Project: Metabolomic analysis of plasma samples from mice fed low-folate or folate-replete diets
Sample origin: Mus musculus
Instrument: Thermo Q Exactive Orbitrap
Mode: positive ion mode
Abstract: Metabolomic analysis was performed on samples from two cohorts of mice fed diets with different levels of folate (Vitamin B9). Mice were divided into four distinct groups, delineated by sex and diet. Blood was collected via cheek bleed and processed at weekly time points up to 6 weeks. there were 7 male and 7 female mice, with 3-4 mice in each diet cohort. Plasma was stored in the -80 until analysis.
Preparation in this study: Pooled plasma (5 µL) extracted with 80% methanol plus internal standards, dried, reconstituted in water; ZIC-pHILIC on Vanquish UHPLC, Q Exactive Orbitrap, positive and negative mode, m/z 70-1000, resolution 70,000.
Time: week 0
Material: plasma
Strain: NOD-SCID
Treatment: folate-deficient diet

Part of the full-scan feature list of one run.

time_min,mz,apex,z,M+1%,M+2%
5.24,277.199,1.2e5,-,-,-
5.26,97.065,6.6e5,-,-,-
5.26,105.954,3.0e5,-,-,-
5.26,189.073,2.8e5,-,-,-
5.26,125.055,2.1e5,-,-,-
5.26,156.077,1.7e5,-,-,-
5.26,282.135,1.2e5,-,-,-
5.28,187.058,3.9e5,-,-,-
5.28,137.040,2.7e5,-,-,-
5.28,326.843,1.2e5,-,-,-
5.28,250.988,1.1e5,-,-,-
5.30,313.091,2.0e5,-,-,-
5.30,139.098,1.7e5,-,-,-
5.30,190.098,1.6e5,-,-,-
5.30,142.094,1.4e5,-,-,-
5.30,128.082,1.3e5,-,-,-
5.30,81.045,1.2e5,-,-,-
5.30,183.069,1.1e5,-,-,-
5.32,312.152,5.1e5,-,-,-
5.32,314.088,4.2e5,-,-,-
5.32,193.088,3.0e5,-,-,-
5.32,142.082,2.8e5,-,-,-
5.32,240.123,2.2e5,-,-,-
5.32,140.118,2.0e5,-,-,-
5.32,142.041,1.9e5,-,-,-
5.32,136.087,1.4e5,-,-,-
5.32,439.185,1.4e5,-,-,-
5.32,775.264,1.3e5,-,-,-
5.32,142.069,1.2e5,-,-,-
5.32,113.048,1.2e5,-,-,-
5.34,95.060,1.3e6,-,-,-
5.34,302.124,9.4e5,1,16,-
5.34,114.055,8.4e5,-,-,-
5.34,137.040,4.6e5,-,-,-
5.34,210.114,3.7e5,-,-,-
5.34,363.158,3.1e5,-,-,-
5.34,137.003,2.2e5,-,-,-
5.34,227.139,1.5e5,-,-,-
5.34,142.097,1.2e5,-,-,-
5.34,143.082,1.2e5,-,-,-
5.34,151.097,1.1e5,-,-,-
5.36,228.098,1.1e6,1,11,-
5.36,255.134,4.7e5,-,-,-
5.36,276.195,4.2e5,-,-,-
5.36,833.758,2.6e5,3,92,-
5.36,312.128,2.1e5,-,-,-
5.36,142.043,1.7e5,-,-,-
5.36,219.113,1.5e5,-,-,-
5.36,156.065,1.3e5,-,-,-
5.36,250.080,1.3e5,-,-,-
5.38,138.043,8.6e5,-,-,-
5.38,237.123,7.8e5,1,16,-
5.38,175.123,5.4e5,-,-,-
5.38,573.314,2.3e5,-,-,-
5.38,364.136,2.0e5,-,-,-
5.38,119.035,1.6e5,-,-,-
5.38,212.082,1.5e5,-,-,-
5.38,328.927,1.4e5,-,-,-
5.38,276.144,1.4e5,-,-,-
5.38,142.132,1.3e5,-,-,-
5.38,330.925,1.3e5,-,-,-
5.38,212.128,1.1e5,-,-,-
5.40,85.076,5.7e5,-,-,-
5.40,132.066,5.2e5,-,-,-
5.40,455.188,4.4e5,-,-,-
5.40,144.066,4.3e5,-,-,-
5.40,244.111,1.5e5,-,-,-
5.40,208.108,1.3e5,-,-,-
5.42,86.096,1.3e6,-,-,-
5.42,137.041,4.5e5,-,-,-
5.42,277.116,2.4e5,-,-,-
5.42,148.112,2.0e5,-,-,-
5.42,338.087,1.9e5,-,-,-
5.42,162.076,1.8e5,-,-,-
5.42,200.054,1.4e5,-,-,-
5.42,141.091,1.3e5,-,-,-
5.44,139.119,1.1e6,-,-,-
5.44,283.140,3.6e5,-,-,-
5.46,175.002,3.6e5,-,-,-
5.46,258.108,1.2e5,-,-,-
5.48,148.097,5.5e5,-,-,-
5.48,144.095,4.2e5,-,-,-
5.48,291.191,4.0e5,-,-,-
5.48,178.086,3.3e5,-,-,-
5.48,126.066,2.7e5,-,-,-
5.48,295.066,2.4e5,-,-,-
5.50,256.097,1.1e5,-,-,-
5.50,192.888,1.1e5,-,-,-
5.52,144.096,6.8e5,-,-,-
5.52,335.006,3.9e5,-,-,-
5.52,337.004,1.8e5,-,-,-
5.54,262.165,1.4e6,1,14,-
5.54,226.105,1.2e6,1,9,-
5.54,140.071,5.5e5,-,-,-
5.54,186.185,1.5e5,-,-,-
5.56,268.140,5.8e5,-,-,-
5.56,130.159,5.3e5,-,-,-
5.56,239.994,4.5e5,-,-,-
5.56,144.121,1.8e5,-,-,-
5.56,338.205,1.6e5,-,-,-
